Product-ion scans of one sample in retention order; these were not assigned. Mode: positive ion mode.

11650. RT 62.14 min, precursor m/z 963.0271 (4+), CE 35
853.0952 / 3
862.4349 / 4
867.8767 / 5
900.6774 / 7
919.4139 / 10
934.0218 / 29
934.6910 / 8
985.0115 / 5
1036.8987 / 7
1106.2556 / 3
1137.0686 / 8
1137.6702 / 8
1195.4231 / 5
1196.1852 / 4
1207.5618 / 32
1378.3282 / 5
1890.6910 / 7
1940.2434 / 4
1941.4677 / 4
1944.0153 / 36
1945.0692 / 15
1947.2604 / 9
1952.5753 / 3
1957.7264 / 3
1967.4115 / 29
1979.1473 / 4
1981.9391 / 100
1983.5228 / 23
1990.9789 / 4
1993.0676 / 7

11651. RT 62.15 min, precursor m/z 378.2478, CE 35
111.0998 / 4
113.0357 / 12
115.0799 / 6
117.0076 / 9
120.8451 / 12
138.9278 / 15
140.8876 / 10
146.8876 / 7
151.0460 / 16
155.0787 / 8
158.9886 / 8
164.9973 / 11
169.0513 / 5
173.0153 / 4
188.8596 / 9
203.0922 / 9
205.0072 / 6
207.0393 / 8
221.1400 / 8
222.9850 / 5
240.3047 / 15
254.9971 / 14
282.0200 / 7
287.2075 / 10
288.9928 / 16
291.2403 / 17
304.2718 / 5
311.0835 / 5
317.2911 / 8
320.2612 / 7
325.2999 / 6
333.2714 / 7
343.0684 / 44
360.1498 / 67
361.0368 / 100
369.3383 / 19

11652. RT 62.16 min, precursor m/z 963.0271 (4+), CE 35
393.2898 / 4
727.6702 / 4
900.2941 / 4
921.4642 / 6
1137.1781 / 10
1151.6741 / 4
1207.3401 / 14
1585.4882 / 5
1849.1604 / 13
1876.2990 / 5
1882.0553 / 8
1887.5056 / 6
1894.0695 / 4
1907.7063 / 25
1911.8597 / 7
1916.0222 / 6
1918.1257 / 7
1934.2074 / 17
1944.9342 / 9
1952.0056 / 10
1956.0004 / 13
1956.8932 / 3
1961.6525 / 5
1963.1218 / 10
1965.0082 / 42
1973.0197 / 4
1976.0194 / 5
1982.8427 / 4
1984.4386 / 17
1989.4938 / 100
1990.6654 / 4
1993.3826 / 45
1994.2758 / 10
1995.3744 / 4
1997.7257 / 6
1999.2887 / 18

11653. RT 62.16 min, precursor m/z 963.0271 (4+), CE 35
894.5332 / 7
900.4763 / 12
908.3863 / 6
919.3167 / 16
923.5225 / 8
933.7498 / 30
985.1061 / 17
1005.3642 / 6
1036.7083 / 28
1094.7344 / 7
1137.1863 / 17
1207.5493 / 30
1293.9777 / 7
1350.0250 / 12
1378.5596 / 7
1779.1573 / 7
1790.0392 / 8
1936.2203 / 32
1942.8962 / 13
1944.4535 / 6
1945.3586 / 7
1948.5227 / 16
1963.2771 / 11
1964.9193 / 5
1967.9905 / 7
1969.4857 / 16
1970.5417 / 7
1971.7015 / 22
1975.1501 / 10
1978.5436 / 6
1981.2740 / 7
1982.5784 / 52
1985.4318 / 24
1989.7594 / 100
1993.9734 / 10
1995.4489 / 8

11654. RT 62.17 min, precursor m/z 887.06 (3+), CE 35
493.3652 / 22
623.0986 / 40
704.0669 / 18
704.8082 / 13
762.3343 / 16
763.4706 / 12
847.6044 / 10
927.5930 / 11
948.4328 / 18
978.9003 / 18
1218.6289 / 34
1219.3977 / 14
1227.5464 / 100
1228.3047 / 71
1250.7290 / 11
1406.6849 / 18
1868.4857 / 13
1903.1102 / 16
1908.6409 / 75
1913.8645 / 64
1928.0690 / 11
1934.2260 / 40
1938.9071 / 15
1942.3536 / 15
1948.1796 / 22
1952.4928 / 50
1963.0387 / 12
1968.3987 / 18
1970.3245 / 11
1977.8684 / 66
1982.9347 / 20
1988.3019 / 48
1994.0778 / 29
1996.1525 / 63
1997.5809 / 38
1999.1731 / 49

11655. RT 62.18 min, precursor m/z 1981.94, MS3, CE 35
1325.7981 / 19
1826.1741 / 7
1829.1675 / 7
1841.1414 / 27
1878.1313 / 8
1882.4697 / 7
1883.1880 / 100
1894.6533 / 28
1900.2788 / 7
1901.1028 / 10
1904.1318 / 10
1917.7312 / 9
1919.1914 / 44
1923.5808 / 16
1928.6770 / 23
1929.5771 / 11
1930.6079 / 16
1931.3499 / 9
1937.1599 / 9
1943.1978 / 26
1946.0549 / 65
1949.2319 / 41
1950.1016 / 10
1950.8965 / 11
1952.0042 / 10
1956.0557 / 28
1960.1765 / 9
1961.7429 / 10
1967.1567 / 11
1967.8152 / 6
1968.4783 / 35
1969.1914 / 25
1971.1179 / 10
1973.3987 / 23
1974.5488 / 16
1978.2175 / 8

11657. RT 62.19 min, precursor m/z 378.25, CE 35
121.0325 / 6
143.0149 / 13
144.8620 / 29
147.1093 / 10
152.9511 / 28
154.8107 / 10
166.9184 / 6
168.9330 / 11
176.9712 / 11
181.1740 / 7
189.0662 / 18
197.1898 / 10
213.1959 / 10
216.9200 / 22
225.0959 / 15
231.2554 / 15
248.2043 / 20
265.0742 / 25
273.2777 / 11
279.2521 / 9
289.0265 / 15
291.2147 / 9
307.2048 / 12
311.1825 / 7
318.3219 / 10
322.0923 / 7
324.8550 / 5
329.0701 / 26
333.1481 / 7
341.9426 / 18
342.9844 / 97
354.7525 / 30
355.7317 / 18
359.2648 / 9
360.1998 / 100
360.9696 / 42

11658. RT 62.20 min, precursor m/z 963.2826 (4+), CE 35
795.3653 / 13
829.9600 / 11
916.1105 / 15
927.1535 / 7
927.7975 / 9
934.2559 / 8
1036.7676 / 27
1137.2142 / 34
1207.2704 / 21
1208.1501 / 18
1350.2032 / 14
1698.3927 / 16
1863.0465 / 8
1868.8229 / 12
1888.6066 / 16
1918.1996 / 14
1924.9266 / 26
1927.9559 / 8
1930.6864 / 11
1931.9928 / 6
1934.9088 / 8
1935.5266 / 9
1947.8099 / 25
1953.7787 / 29
1971.1134 / 74
1973.4337 / 20
1975.2888 / 29
1976.6814 / 12
1977.4554 / 14
1979.6561 / 26
1980.4696 / 100
1981.6897 / 49
1983.4540 / 11
1987.2025 / 22
1988.3441 / 62
1993.7639 / 80

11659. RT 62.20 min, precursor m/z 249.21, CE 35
100.8999 / 6
116.9621 / 15
158.8934 / 4
172.9376 / 100
174.8308 / 11
191.1849 / 3
207.9898 / 5
230.9875 / 14

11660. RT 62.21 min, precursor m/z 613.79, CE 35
200.9869 / 21
271.1052 / 14
281.1883 / 51
348.7448 / 70
428.8283 / 48
454.3958 / 29
465.4019 / 33
467.4217 / 47
501.0046 / 60
576.4111 / 98
604.4418 / 100

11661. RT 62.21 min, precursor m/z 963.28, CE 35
354.2650 / 10
482.2947 / 35
512.4047 / 4
677.6338 / 3
740.2473 / 44
786.2183 / 5
841.8856 / 5
886.4766 / 43
898.7847 / 8
899.9338 / 27
913.4011 / 28
916.6235 / 24
933.8830 / 62
935.3332 / 100
944.7588 / 7

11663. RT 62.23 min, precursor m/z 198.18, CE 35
68.9897 / 33
69.9566 / 7
70.9315 / 11
72.0659 / 21
78.9093 / 68
80.9769 / 56
82.9259 / 85
83.8926 / 7
92.9207 / 95
94.9885 / 94
96.0088 / 44
100.0383 / 75
101.9424 / 22
106.9281 / 85
109.0141 / 22
114.0834 / 35
121.0859 / 97
123.1110 / 11
124.0246 / 13
138.1341 / 5
152.0576 / 34
156.0410 / 84
156.9658 / 57
161.0835 / 26
163.1683 / 18
168.0101 / 3
170.0673 / 14
180.0465 / 100
181.1172 / 6

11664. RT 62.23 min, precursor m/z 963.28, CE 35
583.6456 / 25
585.2808 / 6
672.5941 / 28
702.4133 / 18
757.7756 / 8
782.7343 / 10
791.8171 / 16
801.3808 / 5
881.6171 / 5
891.0416 / 4
894.0159 / 7
894.7746 / 10
898.6569 / 16
905.6105 / 98
910.2365 / 10
913.8363 / 20
933.8909 / 100
934.6666 / 17
944.6746 / 5

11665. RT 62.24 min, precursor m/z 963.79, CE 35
478.3544 / 4
576.4210 / 14
580.4402 / 18
625.2532 / 8
654.3458 / 18
672.6650 / 11
685.4476 / 4
702.7667 / 8
711.5623 / 13
719.3033 / 6
732.6292 / 6
738.0930 / 15
742.5173 / 16
743.6967 / 8
833.9326 / 14
836.5709 / 27
859.7519 / 23
861.3896 / 11
862.7776 / 20
864.4442 / 12
867.3204 / 8
877.5383 / 14
899.6188 / 63
900.3223 / 57
900.9774 / 35
913.4614 / 14
914.4075 / 19
916.6982 / 6
919.3341 / 87
920.1053 / 31
921.6143 / 5
922.7700 / 10
927.4064 / 5
933.7126 / 100
934.4170 / 41
935.5375 / 23

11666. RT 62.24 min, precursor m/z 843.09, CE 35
420.1871 / 19
519.1954 / 11
584.5724 / 100
764.1342 / 28
769.5555 / 10
799.4814 / 23
816.0779 / 15
824.7128 / 18

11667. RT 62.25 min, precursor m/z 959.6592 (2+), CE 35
420.3759 / 20
509.0621 / 18
693.3592 / 11
769.5000 / 14
777.0707 / 39
797.2405 / 8
805.7377 / 16
810.0529 / 24
893.2327 / 65
910.6168 / 49
923.0168 / 23
932.6533 / 33
940.7376 / 10
984.2779 / 53
1006.8049 / 54
1148.4630 / 17
1330.5813 / 12
1723.2838 / 31
1775.3719 / 93
1787.4532 / 10
1794.4244 / 9
1819.4637 / 61
1833.5281 / 43
1856.6576 / 32
1871.3405 / 89
1872.9415 / 42
1880.3821 / 15
1894.5787 / 21
1896.6584 / 28
1897.3518 / 33
1905.9802 / 13
1908.7278 / 11
1909.6300 / 18
1911.6873 / 34
1915.5569 / 100
1916.3269 / 22

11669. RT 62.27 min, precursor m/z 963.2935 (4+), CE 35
633.0303 / 4
797.2950 / 6
824.6042 / 4
861.7118 / 4
900.1005 / 17
905.9194 / 7
917.4233 / 4
919.3603 / 8
927.1268 / 12
933.6032 / 8
934.2045 / 21
984.7236 / 6
1016.4970 / 15
1037.0645 / 5
1056.1096 / 5
1131.2444 / 4
1137.5206 / 17
1151.5514 / 7
1195.1831 / 5
1207.5044 / 42
1293.5775 / 11
1300.8488 / 4
1350.2184 / 6
1852.0936 / 5
1916.4036 / 100
1928.3920 / 5
1934.1718 / 12
1945.4677 / 6
1952.7584 / 14
1956.5040 / 10
1961.2115 / 23
1963.9685 / 5
1969.8527 / 6
1977.4056 / 37
1982.9364 / 7
1986.5651 / 8

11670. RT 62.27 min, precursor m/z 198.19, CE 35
65.0276 / 14
68.9977 / 15
70.9481 / 12
79.0059 / 7
80.9920 / 42
82.9811 / 95
93.0152 / 26
95.0610 / 38
96.9283 / 100
98.9533 / 6
99.9746 / 10
106.9379 / 66
109.0405 / 9
111.1027 / 36
114.1373 / 42
121.0220 / 32
123.0110 / 12
124.0954 / 25
125.0672 / 16
128.0532 / 47
129.0350 / 9
135.0991 / 15
137.9874 / 8
138.9900 / 9
142.1037 / 8
152.1799 / 7
156.1713 / 16
156.9567 / 12
162.0240 / 9
163.0166 / 34
180.1112 / 66
181.2093 / 11

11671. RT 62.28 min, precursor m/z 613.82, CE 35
317.2299 / 19
481.0083 / 35
483.4108 / 14
525.8962 / 8
533.6178 / 15
534.3248 / 61
553.6896 / 21
555.3481 / 10
568.1243 / 31
571.6049 / 22
593.9069 / 12
595.0604 / 100
595.7806 / 57
596.4603 / 32
597.3722 / 19
603.4523 / 52

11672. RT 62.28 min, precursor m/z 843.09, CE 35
525.0834 / 41
536.3750 / 28
582.6965 / 100
750.0550 / 42
761.4184 / 81
824.7435 / 93
825.6774 / 16
828.5080 / 44

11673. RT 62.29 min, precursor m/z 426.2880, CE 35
133.0236 / 33
155.0460 / 22
165.0825 / 26
193.9735 / 14
239.1880 / 5
249.2218 / 8
281.2663 / 22
291.0952 / 6
295.2514 / 12
301.1249 / 14
326.3393 / 23
338.4111 / 23
346.3018 / 8
353.1851 / 15
356.3820 / 10
359.0239 / 7
362.9648 / 41
366.2307 / 14
367.1634 / 32
381.4306 / 14
385.1086 / 9
391.1443 / 37
405.3256 / 23
408.3377 / 100
409.4195 / 51
411.3746 / 7
418.0085 / 24

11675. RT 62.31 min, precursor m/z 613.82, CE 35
319.8882 / 10
358.1966 / 13
385.3749 / 9
425.0665 / 19
479.1750 / 19
485.4534 / 45
493.0565 / 27
511.1769 / 72
518.6149 / 19
523.8998 / 23
525.0353 / 14
526.3164 / 9
537.6423 / 14
539.1465 / 29
552.9726 / 18
556.8601 / 13
559.3544 / 43
568.3316 / 21
569.3569 / 7
571.3328 / 37
573.9802 / 26
577.1260 / 17
578.0948 / 9
583.0040 / 8
592.8183 / 11
595.2951 / 100
595.9853 / 11

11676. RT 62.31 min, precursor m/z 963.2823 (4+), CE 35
900.3585 / 29
905.7728 / 15
933.9967 / 74
1037.1250 / 24
1095.0334 / 8
1133.1423 / 9
1137.4824 / 24
1151.7373 / 15
1195.5636 / 13
1207.3970 / 47
1349.7316 / 9
1378.5895 / 23
1847.5917 / 17
1880.5619 / 16
1887.6127 / 51
1896.9608 / 14
1902.6664 / 11
1905.5958 / 49
1912.4680 / 31
1920.3987 / 25
1952.6813 / 13
1953.7190 / 22
1955.3206 / 23
1964.6022 / 55
1966.8978 / 47
1975.1920 / 55
1978.3239 / 21
1980.0045 / 73
1980.7787 / 100
1985.8625 / 12
1989.6451 / 9
1990.6936 / 14
1992.6444 / 13
1993.5660 / 11
1994.8390 / 14
1997.1097 / 10

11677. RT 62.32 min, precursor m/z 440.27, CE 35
154.9423 / 20
163.1625 / 20
190.8471 / 8
192.8703 / 19
266.2874 / 9
273.3445 / 14
293.3450 / 16
295.0739 / 15
311.2675 / 20
313.3569 / 19
334.9965 / 23
340.3576 / 35
347.8158 / 16
351.1594 / 58
353.2562 / 31
365.7953 / 35
380.2666 / 25
381.4117 / 15
387.1193 / 78
388.7861 / 11
394.2417 / 82
398.9454 / 87
405.0800 / 39
407.6542 / 27
422.3454 / 100
423.1803 / 64

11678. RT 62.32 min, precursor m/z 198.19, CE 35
67.0373 / 26
68.9493 / 33
71.0414 / 10
71.9794 / 16
74.0161 / 5
78.9853 / 21
80.8769 / 55
82.9665 / 100
85.0100 / 6
85.9299 / 16
93.0458 / 17
94.9912 / 20
96.9467 / 64
99.8785 / 38
105.0850 / 8
107.0453 / 43
109.0125 / 13
110.9481 / 37
114.0079 / 13
120.9706 / 79
122.9538 / 10
125.0074 / 18
128.1396 / 38
134.9348 / 11
135.9954 / 10
138.9554 / 7
142.0554 / 19
152.0661 / 13
154.1364 / 5
155.9388 / 13
156.9016 / 9
167.9339 / 13
169.9501 / 14
176.8519 / 5
180.1295 / 52
181.1752 / 13

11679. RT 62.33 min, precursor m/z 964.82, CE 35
325.3409 / 11
404.3083 / 7
443.4329 / 5
538.0768 / 18
546.4799 / 8
547.9514 / 12
577.1866 / 40
597.3989 / 9
626.4891 / 4
685.5906 / 13
711.2718 / 16
742.3256 / 8
802.6107 / 7
810.4785 / 7
842.2739 / 6
863.9708 / 10
865.5147 / 8
867.8962 / 28
878.4920 / 24
883.1223 / 15
895.5792 / 18
900.9051 / 51
902.4239 / 11
903.6301 / 6
915.1727 / 19
923.9578 / 4
927.7955 / 24
929.7542 / 16
934.8946 / 93
936.1782 / 13
941.7155 / 6
946.6672 / 14
949.1183 / 100

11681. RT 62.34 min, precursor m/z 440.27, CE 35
173.1706 / 20
179.2239 / 64
185.1113 / 21
211.0926 / 13
267.2113 / 14
303.7878 / 7
318.7962 / 5
366.4112 / 63
369.7458 / 5
373.2485 / 10
374.1081 / 19
377.2858 / 45
378.2720 / 71
381.3920 / 20
382.1785 / 8
396.1816 / 42
403.9483 / 27
405.0752 / 27
408.2870 / 52
421.3086 / 12
422.7312 / 100

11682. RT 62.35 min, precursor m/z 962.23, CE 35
488.4742 / 17
492.6016 / 9
758.9080 / 26
786.5943 / 88
836.2952 / 7
888.2115 / 20
934.1582 / 53
940.3775 / 100

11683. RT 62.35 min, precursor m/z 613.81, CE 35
301.9036 / 6
311.2505 / 10
381.4696 / 11
410.0311 / 15
455.1380 / 10
486.1590 / 14
494.7795 / 4
509.2508 / 6
515.1725 / 24
521.0304 / 6
525.5501 / 3
567.2547 / 10
569.2520 / 19
570.5604 / 35
574.2390 / 5
575.3363 / 13
577.0557 / 15
580.6976 / 23
584.6295 / 3
585.2460 / 30
595.6162 / 100
596.4311 / 20

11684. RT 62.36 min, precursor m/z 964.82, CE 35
283.8797 / 5
324.3576 / 9
428.4249 / 5
445.4327 / 26
518.8977 / 14
614.7199 / 10
633.9482 / 11
672.3079 / 8
731.4448 / 25
777.5793 / 5
782.7807 / 5
826.1301 / 33
849.8261 / 12
857.7456 / 38
865.0200 / 14
883.5941 / 9
899.7684 / 7
900.7352 / 15
901.6799 / 100
911.6848 / 10
920.7115 / 35
923.1277 / 4
934.9320 / 40
944.5998 / 26
946.5374 / 3

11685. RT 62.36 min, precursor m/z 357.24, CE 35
316.0041 / 10
321.1789 / 10
339.2784 / 100

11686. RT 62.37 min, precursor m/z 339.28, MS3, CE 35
120.9004 / 5
163.0767 / 4
173.1735 / 6
199.2901 / 4
245.3521 / 13
283.3254 / 6
303.2726 / 6
321.2293 / 100

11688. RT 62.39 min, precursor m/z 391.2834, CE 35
127.1296 / 6
135.1339 / 8
145.1185 / 8
148.9631 / 100
150.0138 / 23
151.1963 / 3
152.8566 / 8
161.0200 / 3
165.1111 / 4
167.0212 / 49
168.0817 / 18
169.0184 / 8
186.9805 / 8
206.9294 / 8
209.2360 / 12
244.0531 / 5
247.2052 / 15
255.2296 / 5
261.0181 / 23
262.1164 / 5
270.0413 / 4
279.8847 / 57
284.8689 / 9
302.9189 / 7
311.1962 / 7
324.8775 / 5
329.4056 / 4
336.2585 / 5
338.8926 / 5
343.3021 / 23
345.9703 / 4
347.1548 / 7
355.8454 / 3
356.7434 / 27
374.2566 / 59
375.3330 / 33

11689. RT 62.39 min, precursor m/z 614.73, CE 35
270.2883 / 18
337.0473 / 16
431.4493 / 46
435.2083 / 53
447.1413 / 11
473.3303 / 24
506.6754 / 12
522.5562 / 41
526.8684 / 28
543.8658 / 22
547.6384 / 22
551.3905 / 14
570.6689 / 40
571.5734 / 34
596.1284 / 41
597.4687 / 100

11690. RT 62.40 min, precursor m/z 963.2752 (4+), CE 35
763.1044 / 8
899.9261 / 6
900.7557 / 16
905.9016 / 10
919.3886 / 19
934.0475 / 19
985.1018 / 9
1037.4868 / 7
1044.8425 / 7
1088.4431 / 7
1131.4708 / 11
1137.3960 / 43
1151.6488 / 7
1168.0273 / 10
1195.0896 / 6
1207.3623 / 32
1208.0723 / 10
1349.8861 / 7
1378.9222 / 20
1845.9119 / 7
1903.7644 / 21
1925.2833 / 9
1939.8331 / 17
1945.5912 / 22
1952.9950 / 8
1954.3971 / 7
1964.1525 / 100
1965.5194 / 9
1969.1180 / 69
1972.3152 / 45
1974.1356 / 17
1976.7195 / 27
1979.4115 / 8
1980.2224 / 12
1989.4877 / 16
1997.7131 / 7

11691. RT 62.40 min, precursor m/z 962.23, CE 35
492.0751 / 64
497.3961 / 12
626.9550 / 22
674.1585 / 24
708.4018 / 16
748.7372 / 73
768.0568 / 44
809.3924 / 42
826.2682 / 83
902.1082 / 24
915.7892 / 22
940.0258 / 100
940.6490 / 68

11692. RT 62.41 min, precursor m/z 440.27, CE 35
155.1139 / 14
169.0617 / 40
183.0259 / 11
191.0603 / 23
225.2211 / 11
229.1077 / 14
240.9471 / 11
261.1838 / 16
272.2307 / 11
279.0279 / 9
285.3258 / 6
290.9399 / 8
295.0847 / 16
311.2658 / 10
313.1303 / 9
323.2302 / 8
336.1989 / 19
344.3421 / 58
351.4132 / 20
376.3153 / 7
380.0508 / 30
382.1331 / 6
384.2953 / 6
385.2642 / 41
387.1010 / 40
391.2009 / 54
393.1889 / 8
395.4498 / 46
404.3764 / 9
405.0249 / 8
409.2685 / 36
410.3626 / 7
413.7025 / 43
421.7355 / 100
422.4329 / 17
423.3531 / 31

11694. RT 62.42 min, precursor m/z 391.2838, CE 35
123.0735 / 19
131.1755 / 5
133.0131 / 16
135.1592 / 13
136.9787 / 8
140.9716 / 23
144.8447 / 28
146.9087 / 13
149.0406 / 100
149.9029 / 52
164.8550 / 13
166.9249 / 41
167.9153 / 28
187.0527 / 27
194.9566 / 13
206.1109 / 6
209.0143 / 12
227.0764 / 12
233.1099 / 18
255.0682 / 21
258.8180 / 16
261.0383 / 73
267.2413 / 12
271.1967 / 8
277.8850 / 24
279.0819 / 15
280.0580 / 35
290.3406 / 5
325.0538 / 15
341.1316 / 5
342.3230 / 5
357.1372 / 9
361.3144 / 5
373.8986 / 86
375.3801 / 39
384.0908 / 11

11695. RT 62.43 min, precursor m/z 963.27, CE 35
411.2444 / 14
494.6999 / 19
512.5883 / 6
517.1304 / 7
656.7083 / 17
727.5276 / 11
741.3349 / 13
795.8336 / 9
797.3188 / 17
822.8122 / 6
826.7230 / 8
851.4762 / 32
864.6773 / 6
873.2120 / 15
897.0242 / 8
933.8971 / 100
943.0878 / 12
944.2839 / 14

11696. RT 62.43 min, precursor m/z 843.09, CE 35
451.7134 / 49
480.1830 / 13
669.4008 / 78
698.9774 / 100
729.5876 / 27
751.3029 / 63
766.9451 / 59
801.7988 / 21
823.3578 / 96
825.4297 / 36

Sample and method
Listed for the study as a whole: food metagenome, blank sample
MS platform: LTQ-FT (Thermo Fisher Scientific)
Sample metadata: organism: food metagenome; food: Yogurt
Project: Untargeted metabolome analysis of foods using LC-MS (1)
Repository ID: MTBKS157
